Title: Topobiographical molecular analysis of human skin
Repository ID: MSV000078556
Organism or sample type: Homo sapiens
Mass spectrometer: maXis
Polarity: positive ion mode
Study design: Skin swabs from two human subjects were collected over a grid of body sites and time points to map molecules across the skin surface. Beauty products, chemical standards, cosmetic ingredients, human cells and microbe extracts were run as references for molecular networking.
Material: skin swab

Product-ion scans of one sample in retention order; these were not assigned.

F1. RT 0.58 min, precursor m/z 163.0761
{"mz": [91.0544,103.0531,105.0318,106.0331,110.9741,117.0519,120.0800,127.0733,130.0384,131.0287,131.0447,132.0548,133.0437,135.0555,141.9811,149.0191,154.9998,161.0704,161.1133,163.0738],
 "i": [8,15,29,9,7,16,38,13,8,9,8,9,9,8,7,8,7,8,8,100]}

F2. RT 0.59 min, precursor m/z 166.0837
{"mz": [93.0707,103.0539,104.0566,105.0325,106.0360,107.0489,107.0833,109.0390,109.0602,113.0297,120.0797,121.0821,121.1063,123.0773,126.9845,129.0473,131.0496,133.0551,134.0403,140.0240,141.9716,147.0116,148.9682,149.0598,149.0876,150.0592,150.0987,151.0721,151.0957,155.0592,164.0132,164.0781,164.1125,166.0843],
 "i": [5,10,9,4,4,5,4,4,4,5,100,44,5,5,4,4,6,7,6,4,4,4,5,12,4,3,4,5,6,4,5,25,5,72]}

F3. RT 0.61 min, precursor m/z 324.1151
{"mz": [111.0495,123.0346,125.0251,127.0384,127.1078,129.0925,143.1062,147.0285,149.0568,150.0640,155.1063,158.0444,159.0658,160.1030,160.9948,168.0763,168.9977,183.0649,183.0945,184.1021,192.0761,193.0771,194.9644,218.0821,221.0594,233.9863,243.0747,267.2670,273.0783,279.0805,285.2769,303.2859,303.9880,305.1538,306.9799,324.1156],
 "i": [3,2,3,3,2,3,3,3,12,18,3,3,2,3,3,3,3,3,3,3,100,13,3,3,3,3,3,9,3,5,15,4,3,3,3,16]}

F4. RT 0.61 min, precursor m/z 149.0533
{"mz": [105.0332,106.0393,107.0695,113.0594,123.0809,127.9925,128.0600,128.9547,131.0698,133.0896,135.0394,149.0571],
 "i": [23,8,7,7,8,8,9,6,10,11,6,100]}

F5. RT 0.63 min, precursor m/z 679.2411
{"mz": [225.0086,244.1052,281.0739,302.0093,321.1003,337.1025,337.1934,338.1014,339.1137,365.1346,366.1379,367.1359,424.0277,428.0657,493.0405,517.0815,580.1448],
 "i": [8,5,6,6,6,59,5,36,7,100,28,6,6,7,6,7,6]}

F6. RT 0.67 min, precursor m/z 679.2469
{"mz": [107.0119,149.0629,163.0723,175.1260,177.0016,243.0995,263.2012,287.0311,317.1166,337.1040,338.1043,339.1172,340.1089,344.1560,345.1580,362.0590,365.1339,366.1349,367.1436,453.0464,494.1883,512.6102,522.1157,588.0963],
 "i": [5,5,4,6,5,4,4,4,3,69,16,5,4,4,4,4,100,27,3,4,5,4,5,4]}

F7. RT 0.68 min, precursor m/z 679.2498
{"mz": [167.0694,217.9814,224.0760,243.0957,273.1508,315.0018,333.0153,337.1050,337.1484,338.1112,339.1149,347.0410,351.2053,354.4206,365.1360,366.1369,367.1368,370.9389,443.0103,489.1500,544.1173,550.1022,568.6044,648.0394],
 "i": [3,5,5,8,4,4,4,72,3,17,4,4,4,4,100,16,5,4,4,4,4,5,4,4]}

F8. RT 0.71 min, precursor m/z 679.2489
{"mz": [195.0952,199.0920,260.0213,311.0553,337.1027,338.1042,339.1059,359.9441,363.0059,365.1350,365.2577,366.1364,367.1416,368.1365,407.9946,448.0462,477.1632,519.1088,612.9137],
 "i": [5,5,6,5,52,9,4,5,5,100,5,29,4,4,5,4,4,5,5]}

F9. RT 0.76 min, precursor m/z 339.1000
{"mz": [120.0909,123.0442,157.0836,158.0519,161.9599,163.0724,167.0702,169.0883,181.0852,197.0772,199.0611,237.0221,239.2293,244.0491,263.0525,267.0732,274.0913,282.0912,298.9620,320.2101,322.3911,323.1769,328.1568,336.0916,336.9888,337.1026,337.2188,339.1050],
 "i": [3,3,3,3,3,2,3,6,3,3,3,4,4,3,4,3,3,3,3,4,3,4,3,3,3,100,4,35]}

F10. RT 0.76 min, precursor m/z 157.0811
{"mz": [101.0189,106.9935,109.0599,111.9628,112.9876,123.0126,125.0443,137.0226,138.0232,139.0706,141.0523,141.0905,155.0371,155.0670,155.1039,157.0809],
 "i": [6,7,7,7,8,9,9,21,12,13,20,8,11,14,8,100]}

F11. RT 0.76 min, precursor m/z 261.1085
{"mz": [107.0511,128.1163,130.9720,165.1253,171.9831,173.0303,173.0904,197.0087,200.0702,201.1337,215.0821,223.0534,224.0194,224.1385,225.1695,227.0170,227.1637,230.0315,243.0408,243.1400,244.0025,245.0285,245.1447,256.0355,259.0794,259.1562,261.1069],
 "i": [4,6,4,4,5,4,7,4,6,4,4,4,5,4,4,4,14,5,4,5,4,5,3,5,4,4,100]}

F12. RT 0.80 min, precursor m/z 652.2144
{"mz": [137.0571,149.0243,245.0630,253.0954,286.9811,309.1229,312.1153,315.1362,334.7303,337.1031,338.1080,347.9790,365.1323,381.9636,491.4881,507.0269],
 "i": [11,6,5,6,5,5,7,5,6,100,16,5,10,4,5,5]}
